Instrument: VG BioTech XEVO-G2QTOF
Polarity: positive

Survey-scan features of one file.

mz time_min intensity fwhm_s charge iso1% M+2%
189.030 1.21 1.4e2 3 - - -
136.062 1.21 1.4e2 11 - - -
162.017 1.21 1.4e2 2 - - -
140.997 1.21 1.2e2 4 - - -
174.072 1.22 2.6e2 5 - - -
141.018 1.22 1.7e2 2 - - -
128.069 1.22 1.1e2 4 - - -
162.075 1.22 1.9e2 4 - - -
379.960 1.22 1.7e2 4 - - -
307.082 1.22 1.1e2 5 - - -
130.968 1.23 3.0e2 3 - - -
381.070 1.23 2.2e2 6 - - -
291.955 1.23 2.2e2 2 - - -
130.086 1.23 1.7e2 3 - - -
146.089 1.23 1.5e2 2 - - -
130.965 1.24 2.2e2 4 - - -
343.912 1.24 1.9e2 3 - - -
379.967 1.24 1.6e2 4 - - -
130.046 1.25 2.0e2 9 - - -
431.939 1.25 1.7e2 8 - - -
130.026 1.25 1.3e2 2 - - -
303.992 1.25 1.3e2 5 - - -
335.971 1.26 2.9e2 3 1 27 -
391.982 1.26 2.7e2 7 - - -
299.937 1.26 1.5e2 6 - - -
409.014 1.27 2.7e2 8 - - -
382.022 1.27 1.9e2 8 - - -
451.993 1.27 1.9e2 10 - - -
131.027 1.27 1.5e2 7 - - -
242.978 1.27 1.2e2 4 - - -
201.958 1.29 3.0e2 11 - - -
166.086 1.29 2.3e2 5 - - -
348.057 1.29 1.8e2 4 - - -
160.097 1.29 1.5e2 7 - - -
245.946 1.29 1.4e2 8 - - -
172.013 1.29 1.4e2 5 - - -
347.979 1.30 1.7e2 8 - - -
193.038 1.30 1.6e2 6 - - -
189.038 1.31 3.2e2 12 - - -
348.073 1.31 2.3e2 6 - - -
407.025 1.31 2.2e2 9 - - -
347.973 1.31 1.5e2 7 - - -
142.119 1.31 1.4e2 6 - - -
130.012 1.31 1.3e2 5 - - -
141.959 1.35 3.9e2 10 - - -
336.951 1.35 1.3e2 7 - - -
143.959 1.35 1.2e2 10 - - -
104.053 1.37 2.2e2 6 - - -
264.964 1.37 1.9e2 16 - - -
186.999 1.37 1.2e2 17 - - -
509.038 1.38 2.3e2 3 - - -
335.978 1.38 1.9e2 5 - - -
231.100 1.38 1.2e2 10 - - -
336.941 1.39 2.0e2 10 - - -
287.982 1.41 1.9e2 15 - - -
76.022 1.41 1.5e2 3 - - -
202.946 1.42 2.2e2 10 - - -
420.972 1.42 1.8e2 8 - - -
291.952 1.47 3.9e2 15 - - -
201.955 1.47 3.8e2 11 - - -
439.975 1.47 3.2e2 7 - - -
391.988 1.47 2.4e2 11 - - -
202.955 1.47 2.1e2 8 - - -
68.997 1.47 2.0e2 10 - - -
137.062 1.47 1.2e2 7 - - -
212.008 1.48 3.6e2 7 - - -
442.976 1.48 2.7e2 6 - - -
382.016 1.48 1.4e2 9 - - -
193.029 1.48 1.3e2 9 - - -
407.032 1.50 3.9e2 8 - - -
144.101 1.50 1.8e2 4 - - -
223.067 1.50 1.3e2 8 - - -
116.069 1.50 1.2e2 7 - - -
682.901 1.50 1.2e2 7 - - -
435.980 1.51 1.6e2 11 - - -
439.995 1.51 1.5e2 7 - - -
440.979 1.53 3.7e2 8 - - -
193.037 1.53 2.3e2 11 - - -
164.070 1.53 2.1e2 8 - - -
158.008 1.53 1.6e2 8 - - -
127.037 1.53 1.4e2 7 - - -
262.993 1.53 1.4e2 7 - - -
187.939 1.53 1.2e2 11 - - -
264.962 1.54 2.4e2 4 - - -
232.991 1.54 2.1e2 10 - - -
287.975 1.54 1.9e2 8 - - -
162.076 1.54 1.3e2 8 - - -
102.056 1.55 1.3e2 6 - - -
287.987 1.57 2.4e2 9 - - -
210.061 1.57 1.2e2 15 - - -
186.954 1.57 1.1e2 5 - - -
123.055 1.60 1.6e2 8 - - -
114.970 1.60 1.2e2 2 - - -
182.982 1.60 1.3e2 1 - - -
428.047 1.60 1.2e2 10 - - -
335.972 1.60 1.1e2 8 - - -
158.001 1.61 1.8e2 4 - - -
242.979 1.61 1.5e2 13 - - -
189.044 1.61 1.1e2 11 - - -
110.008 1.61 1.2e2 3 - - -
113.965 1.62 1.9e2 3 - - -
428.037 1.62 1.5e2 7 - - -
120.066 1.62 1.4e2 2 - - -
166.088 1.62 1.5e2 1 - - -
438.971 1.63 1.2e2 2 - - -
291.952 1.63 3.6e2 1 - - -
335.937 1.64 3.7e2 3 - - -
127.038 1.64 1.4e2 2 - - -
143.962 1.64 1.2e2 2 - - -
305.965 1.64 1.2e2 2 - - -
188.088 1.64 1.2e2 2 - - -
185.951 1.64 1.1e2 2 - - -
186.956 1.64 1.5e2 1 - - -
277.034 1.64 1.5e2 2 - - -
289.985 1.64 1.3e2 10 - - -
135.945 1.64 1.2e2 7 - - -
114.054 1.65 1.6e2 2 - - -
228.026 1.65 1.6e2 1 - - -
123.052 1.65 1.6e2 5 - - -
381.087 1.65 1.2e2 1 - - -
130.963 1.65 2.5e2 1 - - -
228.968 1.65 1.7e2 9 - - -
438.981 1.65 1.2e2 2 - - -
186.959 1.66 1.4e2 1 - - -
182.082 1.66 3.8e2 1 - - -
287.976 1.66 1.2e2 1 - - -
136.074 1.67 1.3e2 1 - - -
102.054 1.67 1.2e2 3 - - -
158.002 1.68 1.9e2 3 - - -
153.129 1.68 1.3e2 2 - - -
291.946 1.68 1.6e2 3 - - -
186.951 1.68 1.4e2 2 - - -
172.094 1.68 1.1e2 1 - - -
154.966 1.68 1.1e2 2 - - -
165.058 1.69 2.1e2 1 - - -
230.998 1.69 1.2e2 1 - - -
263.954 1.70 2.7e2 4 - - -
381.080 1.70 1.3e2 1 - - -
182.986 1.70 1.1e2 1 - - -
230.986 1.70 2.2e2 3 - - -
143.962 1.70 1.6e2 1 - - -
166.084 1.70 1.6e2 2 - - -
172.061 1.70 3.7e2 10 - - -
127.038 1.70 1.4e2 2 - - -
184.983 1.71 2.5e2 6 - - -
111.005 1.71 2.3e2 3 - - -
143.954 1.71 1.8e2 2 - - -
149.930 1.71 1.7e2 2 - - -
113.964 1.71 2.3e2 5 - - -
184.987 1.71 1.9e2 2 - - -
291.950 1.71 1.9e2 1 - - -
130.971 1.71 1.5e2 2 - - -
287.986 1.71 1.2e2 1 - - -
201.955 1.72 1.9e2 1 - - -
84.043 1.72 1.6e2 4 - - -
186.110 1.72 1.4e2 1 - - -
96.959 1.72 1.2e2 3 - - -
157.012 1.72 3.1e2 7 - - -
186.955 1.72 2.2e2 8 - - -
102.054 1.72 1.2e2 6 - - -
335.940 1.72 1.2e2 13 - - -
111.007 1.73 2.2e2 4 - - -
277.032 1.73 1.9e2 4 - - -
332.128 1.73 1.3e2 4 - - -
142.122 1.74 1.3e2 6 - - -
228.029 1.74 2.0e2 4 - - -
182.986 1.74 2.0e2 5 - - -
112.018 1.74 1.1e2 3 - - -
277.069 1.77 2.9e2 2 - - -
289.969 1.77 2.1e2 3 - - -
198.148 1.77 2.0e2 5 - - -
319.988 1.77 1.9e2 5 - - -
217.949 1.77 1.7e2 4 - - -
290.983 1.77 1.3e2 3 - - -
261.943 1.78 2.0e2 5 - - -
169.977 1.78 1.8e2 5 - - -
111.020 1.78 1.5e2 3 - - -
113.032 1.78 1.2e2 3 - - -
227.140 1.78 1.1e2 4 - - -
147.045 1.78 3.5e2 5 - - -
175.087 1.78 2.1e2 2 - - -
309.097 1.78 1.1e2 5 - - -
123.044 1.79 1.6e2 3 - - -
147.039 1.79 1.2e2 5 - - -
221.099 1.80 1.5e2 3 - - -
189.954 1.80 1.1e2 7 - - -
166.076 1.80 1.1e2 3 - - -
319.980 1.81 1.9e2 2 - - -
188.998 1.81 1.7e2 6 - - -
170.045 1.81 1.2e2 6 - - -
87.096 1.82 1.6e2 4 - - -
186.957 1.82 1.8e2 5 - - -
147.029 1.82 1.6e2 4 - - -
139.095 1.83 1.5e2 3 - - -
157.009 1.83 1.6e2 8 - - -
291.956 1.83 1.2e2 4 - - -
270.107 1.85 1.2e2 3 - - -
308.200 1.85 1.1e2 3 - - -
111.019 1.85 2.6e2 2 - - -
130.049 1.85 2.3e2 1 - - -
137.061 1.85 1.4e2 2 - - -
237.086 1.86 1.5e2 2 - - -
182.983 1.87 3.7e2 5 - - -
308.085 1.88 3.7e2 4 - - -
136.056 1.88 2.4e2 5 - - -
169.975 1.88 2.0e2 4 - - -
201.956 1.88 1.1e2 4 - - -
111.008 1.88 1.6e2 4 - - -
141.953 1.89 1.8e2 4 - - -
148.058 1.89 1.3e2 7 - - -
269.146 1.92 1.3e2 3 - - -
366.132 1.92 1.2e2 4 - - -
405.098 1.92 2.2e2 3 - - -
186.077 1.92 1.9e2 3 - - -
120.076 1.92 1.6e2 4 - - -
156.961 1.92 1.4e2 4 - - -
287.989 1.92 1.4e2 4 - - -
142.123 1.92 1.1e2 4 - - -
96.961 1.92 1.2e2 4 - - -
284.102 1.93 2.7e2 3 - - -
267.094 1.93 2.2e2 2 - - -
405.091 1.93 1.5e2 1 - - -
181.977 1.93 1.2e2 1 - - -
159.962 1.93 1.1e2 3 - - -
186.071 1.94 1.4e2 2 - - -
184.983 1.94 2.4e2 1 - - -
171.990 1.94 2.3e2 1 - - -
476.126 1.94 1.9e2 2 - - -
267.101 1.94 1.6e2 2 - - -
143.039 1.94 1.3e2 1 - - -
113.965 1.94 1.8e2 2 - - -
130.011 1.95 2.0e2 1 - - -
171.029 1.95 1.2e2 2 - - -
186.956 1.95 3.5e2 4 - - -
111.019 1.95 2.6e2 8 - - -
130.051 1.95 2.2e2 6 - - -
163.059 1.95 1.2e2 2 - - -
114.971 1.96 1.3e2 5 - - -
143.957 1.96 1.3e2 2 - - -
169.973 1.96 2.4e2 2 - - -
199.985 1.96 1.6e2 2 - - -
120.085 1.96 1.4e2 1 - - -
233.982 1.96 1.2e2 2 - - -
129.016 1.96 3.6e2 1 - - -
476.120 1.96 1.6e2 2 - - -
229.153 1.96 1.6e2 6 - - -
149.932 1.96 1.6e2 1 - - -
112.017 1.96 1.5e2 6 - - -
113.963 1.97 1.3e2 1 - - -
130.048 1.97 2.1e2 2 - - -
184.985 1.97 1.5e2 3 - - -
113.960 1.97 1.4e2 2 - - -
291.085 1.97 2.9e2 3 - - -
110.017 1.97 1.2e2 2 - - -
182.961 1.97 1.1e2 1 - - -
349.084 1.98 1.3e2 2 - - -
159.963 1.98 1.2e2 2 - - -
292.048 1.98 1.7e2 3 - - -
167.086 1.98 1.4e2 2 - - -
163.034 1.98 1.3e2 1 - - -
151.036 1.98 1.2e2 5 - - -
197.082 1.99 1.4e2 2 - - -
129.020 1.99 3.0e2 2 - - -
268.102 1.99 1.6e2 1 - - -
89.507 1.99 1.6e2 2 - - -
112.018 1.99 1.3e2 1 - - -
237.083 1.99 1.1e2 2 - - -
308.094 2.00 3.0e2 2 - - -
138.998 2.00 1.3e2 2 - - -
114.972 2.00 1.2e2 2 - - -
111.006 2.00 1.2e2 3 - - -
154.991 2.00 1.2e2 4 - - -
145.048 2.00 1.2e2 4 - - -
148.061 2.00 2.2e2 4 - - -
259.075 2.01 1.9e2 2 - - -
169.971 2.01 1.7e2 1 - - -
151.040 2.01 1.3e2 1 - - -
127.039 2.01 1.3e2 3 - - -
121.063 2.01 1.1e2 4 - - -
307.089 2.01 1.9e2 2 - - -
98.984 2.01 1.5e2 2 - - -
221.089 2.01 3.4e2 2 - - -
147.028 2.01 1.6e2 3 - - -
111.983 2.01 1.5e2 2 - - -
156.967 2.01 1.4e2 2 - - -
128.972 2.02 1.4e2 1 - - -
171.993 2.02 2.5e2 2 - - -
139.003 2.02 2.2e2 2 - - -
242.986 2.02 1.3e2 1 - - -
175.087 2.03 2.7e2 3 - - -
132.105 2.03 1.2e2 1 - - -
156.963 2.03 1.1e2 4 - - -
163.085 2.03 3.4e2 3 - - -
199.984 2.03 1.6e2 1 - - -
175.082 2.03 1.5e2 2 - - -
171.148 2.03 1.4e2 2 - - -
112.017 2.03 1.2e2 7 - - -
145.050 2.03 1.2e2 2 - - -
110.019 2.04 2.4e2 1 - - -
209.094 2.04 1.6e2 5 - - -
152.084 2.04 1.5e2 2 - - -
138.999 2.04 1.2e2 2 - - -
476.123 2.05 2.8e2 4 - - -
303.087 2.05 1.6e2 1 - - -
306.102 2.05 3.6e2 2 - - -
186.952 2.05 3.5e2 2 - - -
152.074 2.05 1.9e2 4 - - -
154.987 2.05 1.6e2 1 - - -
125.064 2.06 1.8e2 2 - - -
120.080 2.06 3.8e2 6 - - -
308.087 2.06 2.4e2 7 - - -
182.987 2.06 3.0e2 4 - - -
291.085 2.06 2.1e2 3 - - -
153.039 2.06 1.1e2 4 - - -
167.084 2.07 1.6e2 2 - - -
306.041 2.07 1.2e2 5 - - -
186.956 2.10 3.9e2 5 - - -
251.137 2.10 2.8e2 2 - - -
148.059 2.10 1.9e2 6 - - -
143.037 2.10 1.3e2 3 - - -
286.130 2.10 1.3e2 2 - - -
154.988 2.11 1.2e2 3 - - -
171.991 2.11 3.3e2 3 - - -
209.045 2.11 2.2e2 4 - - -
111.021 2.11 1.6e2 2 - - -
130.008 2.11 2.6e2 3 - - -
102.014 2.12 1.4e2 6 - - -
293.121 2.13 1.8e2 2 - - -
352.231 2.13 1.4e2 2 - - -
88.112 2.14 3.8e2 2 - - -
286.140 2.14 2.5e2 3 - - -
460.207 2.14 2.2e2 2 - - -
181.064 2.14 3.5e2 3 - - -
311.133 2.14 1.3e2 3 - - -
169.978 2.14 3.2e2 2 - - -
606.229 2.14 3.1e2 3 - - -
460.221 2.14 2.2e2 3 - - -
426.020 2.14 1.8e2 1 - - -
96.960 2.14 1.1e2 2 - - -
356.110 2.15 1.9e2 1 - - -
409.054 2.16 2.0e2 4 - - -
353.081 2.16 1.2e2 2 - - -
489.209 2.16 1.5e2 2 - - -
458.189 2.16 1.1e2 2 - - -
607.241 2.16 1.1e2 4 - - -
293.114 2.16 1.8e2 2 - - -
198.069 2.16 1.1e2 1 - - -
370.247 2.17 3.0e2 3 - - -
467.058 2.17 2.9e2 2 - - -
308.089 2.17 2.3e2 8 - - -
147.029 2.17 1.2e2 11 - - -
139.040 2.18 2.3e2 3 - - -
127.071 2.18 1.9e2 1 - - -
321.095 2.18 1.3e2 3 - - -
184.980 2.18 1.3e2 3 - - -
171.995 2.18 2.9e2 2 - - -
156.968 2.18 1.2e2 6 - - -
120.084 2.18 1.2e2 2 - - -
328.195 2.19 2.0e2 2 - - -
154.989 2.19 1.8e2 10 - - -
102.012 2.19 1.5e2 2 - - -
157.052 2.19 1.1e2 2 - - -
371.101 2.20 1.1e2 3 - - -
153.130 2.20 1.7e2 2 - - -
394.037 2.20 1.2e2 2 - - -
175.061 2.20 1.1e2 4 - - -
235.116 2.21 1.9e2 2 - - -
113.962 2.22 1.6e2 5 - - -
427.203 2.22 2.1e2 4 - - -
193.075 2.22 1.9e2 3 - - -
125.066 2.22 1.3e2 2 - - -
159.962 2.22 1.3e2 6 - - -
249.124 2.23 3.4e2 5 - - -
232.096 2.23 2.3e2 5 - - -
291.084 2.23 1.9e2 3 - - -
111.022 2.26 1.6e2 5 - - -
143.042 2.26 1.3e2 5 - - -
139.000 2.26 1.7e2 6 - - -
373.114 2.26 1.5e2 6 - - -
193.069 2.27 1.6e2 3 - - -
190.087 2.28 2.8e2 2 - - -
135.067 2.30 2.9e2 4 - - -
138.089 2.30 2.3e2 2 - - -
361.136 2.30 1.9e2 4 - - -
158.069 2.30 1.8e2 4 - - -
121.061 2.30 1.7e2 3 - - -
149.933 2.30 1.2e2 4 - - -
125.064 2.30 1.1e2 5 - - -
158.076 2.31 1.5e2 5 - - -
186.954 2.32 2.6e2 12 - - -
156.965 2.32 1.4e2 4 - - -
168.066 2.32 1.2e2 3 - - -
148.061 2.33 1.5e2 2 - - -
188.040 2.33 1.4e2 3 - - -
154.992 2.35 1.7e2 4 - - -
130.049 2.35 1.7e2 2 - - -
202.949 2.35 3.8e2 6 - - -
102.014 2.35 1.6e2 6 - - -
195.119 2.36 1.3e2 2 - - -
110.021 2.36 1.7e2 2 - - -
